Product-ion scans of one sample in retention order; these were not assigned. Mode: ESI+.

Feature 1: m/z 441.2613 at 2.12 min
m/z 441.260|100 403.235|10 401.239|7 343.039|7 158.912|7 133.099|8 133.087|9 95.084|7 93.069|7 89.060|10.

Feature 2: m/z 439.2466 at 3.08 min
m/z 439.247|54 216.988|3 207.137|4 163.110|3 144.933|3 142.939|100 88.038|3 73.066|3.

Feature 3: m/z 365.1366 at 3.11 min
m/z 365.136|100 347.254|7 307.185|7 298.273|7 159.078|7 139.075|8 134.091|6 123.080|7 107.087|7 79.053|8.

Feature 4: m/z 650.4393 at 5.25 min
m/z 650.438|27 362.277|8 361.273|4 192.119|8 191.116|11 185.076|8 184.073|100 60.080|5.

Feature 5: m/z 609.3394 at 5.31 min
m/z 609.341|100 552.186|1 550.181|1 549.178|2 535.186|1 532.179|1 317.061|1 270.082|1 185.077|1 184.074|5.

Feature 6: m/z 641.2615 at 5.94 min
m/z 521.216|90 495.236|100 482.230|65 449.230|68 447.177|60 199.111|85 152.096|62 130.004|61 98.985|73 57.070|72.

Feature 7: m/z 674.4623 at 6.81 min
m/z 545.311|100 527.298|87 490.250|31 489.249|97 471.237|54 433.187|75 324.189|27 323.183|58 267.121|58 184.073|46.

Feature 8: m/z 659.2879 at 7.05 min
m/z 659.287|100 657.159|1 347.216|1 342.216|1 301.214|1 241.120|1 184.072|2.

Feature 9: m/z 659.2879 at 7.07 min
m/z 659.288|100 343.245|1.

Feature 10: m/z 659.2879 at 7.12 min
m/z 659.287|100 644.460|2 600.372|3 591.440|2 557.243|2 479.212|3 311.292|2 282.920|2 227.197|2 184.072|8.

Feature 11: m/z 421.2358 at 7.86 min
m/z 421.236|96 142.979|4 142.938|100 137.130|4 121.101|3 57.069|4.

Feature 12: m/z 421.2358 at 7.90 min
m/z 421.235|100 142.938|97 107.084|3 57.071|3.

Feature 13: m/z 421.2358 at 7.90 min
m/z 218.126|8 158.062|10 142.938|100 131.084|12 123.115|8 98.983|11 67.055|12 58.074|13 58.040|12 55.055|13.

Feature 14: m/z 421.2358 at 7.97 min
m/z 421.236|100 393.346|3 142.938|92 133.083|3 110.099|4 98.983|4 97.066|3.

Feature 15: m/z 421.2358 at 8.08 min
m/z 421.235|100 339.264|7 211.168|5 171.114|4 155.014|4 144.933|16 142.938|94 91.074|4 58.073|10 57.070|22.

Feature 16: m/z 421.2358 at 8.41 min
m/z 421.234|100 393.365|3 341.267|3 213.166|4 161.020|3 144.934|4 142.938|76 133.085|6 126.021|8 89.059|5.

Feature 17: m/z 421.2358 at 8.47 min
m/z 421.235|100 219.114|3 155.008|4 144.935|5 143.937|5 142.938|84 133.085|4 103.039|3 89.059|12.

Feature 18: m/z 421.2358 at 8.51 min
m/z 421.236|80 341.198|3 262.082|3 142.938|100.

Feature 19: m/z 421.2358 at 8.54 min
m/z 421.235|100 201.162|3 181.053|3 173.012|3 144.934|8 142.938|90 133.086|4 85.102|3 71.049|5.

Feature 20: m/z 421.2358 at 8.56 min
m/z 421.236|82 369.207|3 365.096|3 342.200|3 143.007|4 142.938|100 80.055|3 71.085|4.

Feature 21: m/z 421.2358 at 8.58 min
m/z 421.235|100 364.215|4 337.178|6 301.214|4 262.084|8 239.145|3 144.935|7 142.938|96 98.982|4 67.053|4.

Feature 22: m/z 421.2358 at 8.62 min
m/z 421.236|87 183.116|5 149.022|4 144.934|18 142.938|100 133.085|4 123.116|4 97.101|9 81.072|4 69.071|5.

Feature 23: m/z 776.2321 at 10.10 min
m/z 503.105|23 446.121|32 445.117|43 429.088|45 373.102|27 372.102|48 371.100|100 355.071|67 281.050|49 223.064|25.

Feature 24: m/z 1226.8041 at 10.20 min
m/z 1226.802|22 1120.703|8 1118.699|8 1061.623|7 898.578|6 857.523|6 837.379|8 743.340|9 260.175|11 259.169|100.

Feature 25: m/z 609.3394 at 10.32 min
m/z 609.339|100 340.356|15 338.205|8 311.295|7 308.129|8 298.282|13 259.115|8 255.227|8 149.131|20 84.089|10.

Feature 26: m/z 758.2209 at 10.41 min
m/z 758.220|39 505.097|28 504.108|27 503.108|30 430.089|36 429.089|61 355.069|28 341.018|43 282.051|49 281.051|100.

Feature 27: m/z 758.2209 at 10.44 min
m/z 355.070|14 341.018|65 326.964|15 282.052|21 281.050|100 267.000|16 221.084|21 207.032|21 147.066|56 73.046|60.

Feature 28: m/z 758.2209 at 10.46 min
m/z 758.222|62 504.108|35 503.108|100 430.092|32 429.089|92 355.069|43 341.019|55 281.052|71 222.085|39 221.085|31.

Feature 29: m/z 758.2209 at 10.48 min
m/z 758.223|31 505.110|22 504.107|35 503.109|43 431.087|24 429.089|70 355.070|31 282.053|33 281.052|100 221.085|39.

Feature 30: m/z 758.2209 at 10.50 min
m/z 758.222|28 505.104|22 504.110|29 503.107|36 429.088|31 355.070|24 282.051|31 281.050|100 221.084|34 73.046|27.

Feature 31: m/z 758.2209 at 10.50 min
m/z 416.036|15 341.019|38 326.967|25 282.050|22 281.051|100 221.084|25 207.032|27 148.066|16 147.066|82 73.046|70.

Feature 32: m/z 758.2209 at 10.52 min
m/z 758.218|20 504.108|26 503.108|31 430.091|16 429.087|29 415.035|17 355.069|21 282.052|21 281.051|100 221.084|28.

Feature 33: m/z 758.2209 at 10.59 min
m/z 758.219|41 505.106|29 504.105|61 503.107|46 431.084|20 429.087|47 282.052|46 281.050|100 222.083|23 221.084|42.

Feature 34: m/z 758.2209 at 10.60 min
m/z 758.222|81 504.106|79 503.106|61 431.084|37 430.092|35 429.089|62 415.038|37 341.018|57 282.051|36 281.050|100.

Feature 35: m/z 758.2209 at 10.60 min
m/z 415.035|21 341.018|53 327.964|17 282.053|33 281.050|100 223.078|22 221.087|21 207.033|25 147.065|46 73.047|18.

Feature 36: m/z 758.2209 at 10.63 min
m/z 758.222|41 504.102|34 503.110|54 430.091|50 429.089|67 358.066|37 355.067|100 283.048|63 282.052|59 281.050|60.

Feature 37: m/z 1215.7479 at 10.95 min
m/z 1215.748|100 1159.699|6 1125.262|2.

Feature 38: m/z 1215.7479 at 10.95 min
m/z 1215.746|100 921.861|2 598.307|3 584.262|4 485.392|2 371.101|3 327.287|10.

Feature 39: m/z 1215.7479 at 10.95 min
m/z 1215.746|100 1157.983|3 1155.956|8 955.473|19 913.716|7 788.496|8 773.563|16 765.835|1 691.514|5 455.252|8.

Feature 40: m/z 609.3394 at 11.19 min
m/z 538.480|23 439.412|38 382.372|54 368.335|4 311.299|37 134.095|82 71.084|49 70.064|56 69.068|100.

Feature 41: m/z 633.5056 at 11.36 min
m/z 633.510|100 605.646|6 391.207|12 377.258|8 337.271|1 242.220|5 219.118|5 180.892|18 144.934|16 100.110|8.

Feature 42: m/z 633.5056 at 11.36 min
m/z 633.509|100 377.265|49 315.282|22 164.918|50 142.938|19 117.960|15 109.067|29.

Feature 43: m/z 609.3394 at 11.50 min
m/z 609.340|100 142.940|9.

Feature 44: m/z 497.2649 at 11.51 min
m/z 204.173|100 189.164|49 142.936|56.

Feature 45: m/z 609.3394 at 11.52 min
m/z 609.333|100 541.290|12 326.303|7 283.272|8 83.085|20.

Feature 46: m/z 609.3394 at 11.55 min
m/z 609.337|100 595.513|7 415.037|11 357.071|11 356.069|81 355.069|40 281.051|22 268.992|14 221.080|7 89.059|12.

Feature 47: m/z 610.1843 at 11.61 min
m/z 610.181|19 365.340|15 358.065|22 357.067|30 356.067|49 355.072|100 282.053|15 221.085|25 89.060|16 73.047|25.

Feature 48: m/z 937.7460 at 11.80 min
m/z 937.744|100 658.499|2 639.484|5 599.500|4.

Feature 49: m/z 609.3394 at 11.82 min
m/z 609.335|100 382.216|18 355.351|5 340.356|3 258.244|5 189.126|6 95.084|12.

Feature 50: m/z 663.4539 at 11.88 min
m/z 552.332|9 551.329|22 497.270|12 496.269|43 495.266|100 440.207|20 439.203|56 383.140|36 327.077|16 57.070|25.

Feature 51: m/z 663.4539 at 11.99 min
m/z 551.326|15 497.271|7 496.269|49 495.266|100 440.207|20 439.203|62 384.142|11 383.141|26 327.077|13 57.070|20.

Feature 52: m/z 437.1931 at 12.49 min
m/z 213.161|40 179.084|59 158.109|22 70.065|100 55.057|3.

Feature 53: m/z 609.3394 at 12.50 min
m/z 609.339|100 111.091|6.

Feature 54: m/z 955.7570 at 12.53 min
m/z 955.759|100 657.511|1.

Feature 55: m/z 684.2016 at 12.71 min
m/z 684.198|14 431.087|40 430.088|46 429.088|100 357.069|18 355.066|36 342.019|19 341.018|42 281.052|22 221.084|36.

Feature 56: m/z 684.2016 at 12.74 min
m/z 355.070|16 343.017|36 341.018|58 281.050|21 266.997|38 221.083|22 209.027|16 207.032|44 147.065|37 73.047|100.

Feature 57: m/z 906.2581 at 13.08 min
m/z 906.259|76 431.085|38 430.087|57 429.089|100 357.072|25 356.072|39 355.068|41 295.102|19 281.048|20 221.083|33.

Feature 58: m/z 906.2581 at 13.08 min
m/z 429.088|33 356.069|37 355.069|60 342.019|26 341.016|67 281.052|63 266.997|29 221.083|100 207.032|45 73.047|40.

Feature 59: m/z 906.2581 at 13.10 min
m/z 906.254|59 431.086|38 430.083|32 429.088|100 357.071|14 356.066|18 355.070|72 295.100|21 281.052|21 221.084|44.

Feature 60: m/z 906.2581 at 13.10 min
m/z 429.092|42 355.070|55 341.018|72 283.049|24 281.051|48 266.998|27 221.084|100 207.032|45 147.066|92 73.047|80.

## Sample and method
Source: Tunicata
Instrument: 6545 Q-TOF LC/MS
Preparation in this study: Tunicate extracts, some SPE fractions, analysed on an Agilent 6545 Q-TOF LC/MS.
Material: tunicate
Method: Agilent 6545 Q-TOF LC/MS
Study: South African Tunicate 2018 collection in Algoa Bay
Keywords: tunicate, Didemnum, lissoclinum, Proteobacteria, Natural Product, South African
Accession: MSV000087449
